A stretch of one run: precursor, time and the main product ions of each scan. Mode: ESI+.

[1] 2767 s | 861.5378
**s, >40%** 843.6895
**m, 10-40%** 467.3076,475.3284,504.2678,552.4757,577.6064,597.5419,616.4958,619.6508,665.9015,676.7440,695.2269,721.6489,729.7529,774.4747,801.7733,802.7925,803.7162,817.6726,842.7467
**w, <10%** 409.8089,567.9657

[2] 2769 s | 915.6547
**s, >40%** 469.3906
**m, 10-40%** 897.5754
**w, <10%** 346.3423,470.5227,521.3274,563.0984,621.2374,626.2003,646.7090,655.7577,657.8021,666.5392,781.6405,785.5214,841.5995,853.3273,874.6941,893.4650,895.9160,898.8771,906.0464,907.7285

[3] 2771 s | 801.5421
**s, >40%** 184.0267,219.1486,783.6226
**m, 10-40%** 697.4565,723.2764,739.5679,741.5704,742.5609,757.0189,758.4357,784.4536
**w, <10%** 309.2511,322.3154,388.3907,532.5309,615.7239,616.7106,618.5708,736.9230,743.3920,782.3839,793.0764

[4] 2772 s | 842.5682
**s, >40%** 500.5442,518.5887,680.6849
**m, 10-40%** 183.9967,502.5323,547.0657,648.8252,662.4953,782.4594,783.5330,806.6931,824.6198,825.5317
**w, <10%** 287.1783,347.2331,403.0189,504.3951,511.3520,520.1537,606.3317,671.6375,756.1182

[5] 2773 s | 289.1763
**s, >40%** 229.1351,243.2138,271.2385
**m, 10-40%** 63.0098,95.0892,106.0956,125.1299,131.0777,175.1597,189.2111,193.0805,197.7749,201.1695,214.9557,225.0737,231.0831,272.1317
**w, <10%** 107.1002,208.0503,230.2119,256.2568,276.0438

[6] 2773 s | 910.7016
**s, >40%** 184.0705,283.0144,285.0186
**m, 10-40%** 203.0495,284.0180
**w, <10%** 91.0533,93.0690,95.0842,97.0996,109.0997,119.0843,120.9644,135.1153,205.0541,265.0045,267.0032,286.0212,339.2830,340.2899,362.3369,569.6575,904.3964

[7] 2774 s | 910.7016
**s, >40%** 649.5486,650.5488
**m, 10-40%** 283.0020,647.7672,648.5712
**w, <10%** 284.0567,285.0708,465.2051,572.4718,625.6924,626.6505,627.7979,628.7085,629.7010,651.5121,666.4926,668.7476,725.6985,807.6476,852.7111,892.6089,910.6906

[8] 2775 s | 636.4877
**s, >40%** 581.3426
**w, <10%** 184.0392,208.2558,263.9691,311.1756,335.0823,353.2179,361.2949,372.4351,443.1096,472.7605,491.3888,497.9154,518.6281,525.2127,543.5828,599.1810,604.8467,618.6281,619.3273,625.2178,630.9880

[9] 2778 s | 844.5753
**s, >40%** 659.6938,788.5156
**m, 10-40%** 672.5819,826.6310
**w, <10%** 183.9952,239.1217,263.2950,656.3589,677.3512,678.7504,704.6146,714.5118,729.5267,732.5138,768.5723,784.6112,785.3658,786.6819,792.8392,799.6388,809.3890,827.5509

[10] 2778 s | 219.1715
**s, >40%** 203.1648
**w, <10%** 69.0783,89.0925,121.0734,125.0873,135.1691,141.0110,145.8842,178.1791,182.1800,191.0306,197.8203

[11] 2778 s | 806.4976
**s, >40%** 152.0048,219.1714,241.1532,370.1693,806.4973
**m, 10-40%** 588.3333
**w, <10%** 164.0046,184.0709,203.1405,270.1794,382.1684

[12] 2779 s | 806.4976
**s, >40%** 370.1351,588.3398
**w, <10%** 241.0948,589.4503,747.5978

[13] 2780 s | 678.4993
**s, >40%** 184.0010
**m, 10-40%** 185.2020
**w, <10%** 171.2185,310.0881,342.2823,423.4804,461.2491,505.2580,519.7263,535.2575,548.4172,549.6306,551.5306,564.5268,623.3212,633.3145,636.5557,659.2341,661.5283,662.4982,664.6917,674.3944

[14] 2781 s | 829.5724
**s, >40%** 184.0704,219.1709
**m, 10-40%** 185.0740
**w, <10%** 91.9049,99.8754,119.8821,131.8542,138.9041,167.0518,245.0148,454.0555,462.0464,462.7443,491.3885,608.1703,662.3152,776.1533

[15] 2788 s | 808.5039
**s, >40%** 371.1214,589.3779,590.3411
**m, 10-40%** 370.1229,372.1411,588.3970
**w, <10%** 183.9978,241.0750,242.1514,591.3933,749.5162,790.6115

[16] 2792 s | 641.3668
**s, >40%** 195.0416,517.4933,554.7635,581.4500,582.4483,623.1404,623.8434,626.3276
**m, 10-40%** 311.2086,341.2534,359.2217,363.2371,370.2744,467.4115,472.2863,479.5226,521.0927,522.3793,537.3529,550.1989,584.4805,609.6075

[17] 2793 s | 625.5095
**s, >40%** 95.0843,339.2842,625.5091
**m, 10-40%** 91.0530,93.0686,97.0998,105.0685,107.0841,109.0997,111.1154,117.0681,119.0840,121.0995,131.0837,133.0992,135.1150,147.1145,149.1302,203.1763,265.2487
**w, <10%** 123.1152,393.2957

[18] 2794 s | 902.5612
**s, >40%** 842.4377,884.6737,885.6478
**m, 10-40%** 286.7942,299.0038,466.1490,490.2420,609.3113,642.5095,649.6003,698.6119,737.5930,741.8430,782.6497,815.6042,817.9207,822.9503,843.3049,850.1384,866.4634,886.2948,892.8616

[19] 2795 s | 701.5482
**s, >40%** 184.0717,642.4359
**m, 10-40%** 641.4776,643.4942
**w, <10%** 166.0582,282.2468,404.7858,451.7843,464.1132,473.2822,496.6050,517.4476,518.4642,519.5350,560.4542,603.6473,644.4756,658.6097,683.3218,684.6688,685.6993,687.4540

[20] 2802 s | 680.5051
**s, >40%** 184.0706
**m, 10-40%** 185.0742,186.0749
**w, <10%** 124.9981

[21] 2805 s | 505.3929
**s, >40%** 487.4337,488.2904
**m, 10-40%** 136.9984,411.4485,471.2129
**w, <10%** 112.0205,171.1531,186.1297,245.7196,338.8620,340.1195,444.2094

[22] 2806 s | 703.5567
**s, >40%** 183.9608
**m, 10-40%** 185.0010,185.9656,685.5624
**w, <10%** 364.3291,365.3178,484.2123,485.3420,504.4086,642.9067,644.1265,686.4772

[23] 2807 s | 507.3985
**s, >40%** 225.1068,306.1930,308.2899,411.6521,461.4449
**m, 10-40%** 93.9000,163.9419,235.1779,293.7758,332.1230,371.6623,409.3267,433.5040,442.7719,479.2897,489.3013

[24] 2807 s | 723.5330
**s, >40%** 540.4669
**m, 10-40%** 146.9797,664.4578
**w, <10%** 184.0707,500.4751,518.4851,723.5323

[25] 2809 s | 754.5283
**s, >40%** 184.0884
**m, 10-40%** 454.1722,535.8672,630.6499,631.7228,681.6913,694.6713,695.6896,696.6127,708.7065,737.7659
**w, <10%** 186.1700,188.0169,219.0914,422.4925,513.5229,583.9449,651.4463,681.0691,717.8240,728.0267,736.7205

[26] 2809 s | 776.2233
**s, >40%** 184.0706
**m, 10-40%** 146.9797,593.4445
**w, <10%** 104.1062,124.9984,185.0741,571.4636,717.4407

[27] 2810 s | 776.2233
**s, >40%** 652.7684,717.6145
**m, 10-40%** 494.5022,522.3572,593.4721,651.5138,678.6322,709.5471,718.2723
**w, <10%** 184.0417,281.3279,339.2756,364.0266,382.4482,444.3174,520.4301,576.3721,605.5249,615.3328,632.9486,689.2394,719.1403

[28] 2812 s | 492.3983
**s, >40%** 291.7475,334.1119,458.5392,460.4321,470.4197,474.4126
**m, 10-40%** 118.9713,151.0679,213.1554,254.2090,277.2137,330.3980,408.9695,419.1867

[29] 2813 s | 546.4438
**s, >40%** 100.1108
**m, 10-40%** 133.0839,291.2271
**w, <10%** 106.9621,121.0635,124.1585,137.1245,165.0887,177.1094,194.9990,209.1134,216.1778,247.2018,251.1022,276.0569,403.2267,426.3956,466.3919

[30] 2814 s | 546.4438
**s, >40%** 529.4335,546.4493
**m, 10-40%** 266.2728,428.4366,488.4225,528.3828
**w, <10%** 168.1178,216.2493,253.0291,267.2323,339.3731,404.6580,425.1766,436.1286,457.6723,459.2509,464.3269,471.3204,484.1346,510.2352,516.4456,537.8816

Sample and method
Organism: Homo sapiens
Acquired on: LTQ Orbitrap Velos
Study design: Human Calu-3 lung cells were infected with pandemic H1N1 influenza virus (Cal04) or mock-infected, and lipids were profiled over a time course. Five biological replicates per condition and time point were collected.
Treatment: pandemic H1N1 influenza virus (Cal04)
Strain: Calu-3
Material: cultured lung cells, lipid extract
Time: 7 h
Method: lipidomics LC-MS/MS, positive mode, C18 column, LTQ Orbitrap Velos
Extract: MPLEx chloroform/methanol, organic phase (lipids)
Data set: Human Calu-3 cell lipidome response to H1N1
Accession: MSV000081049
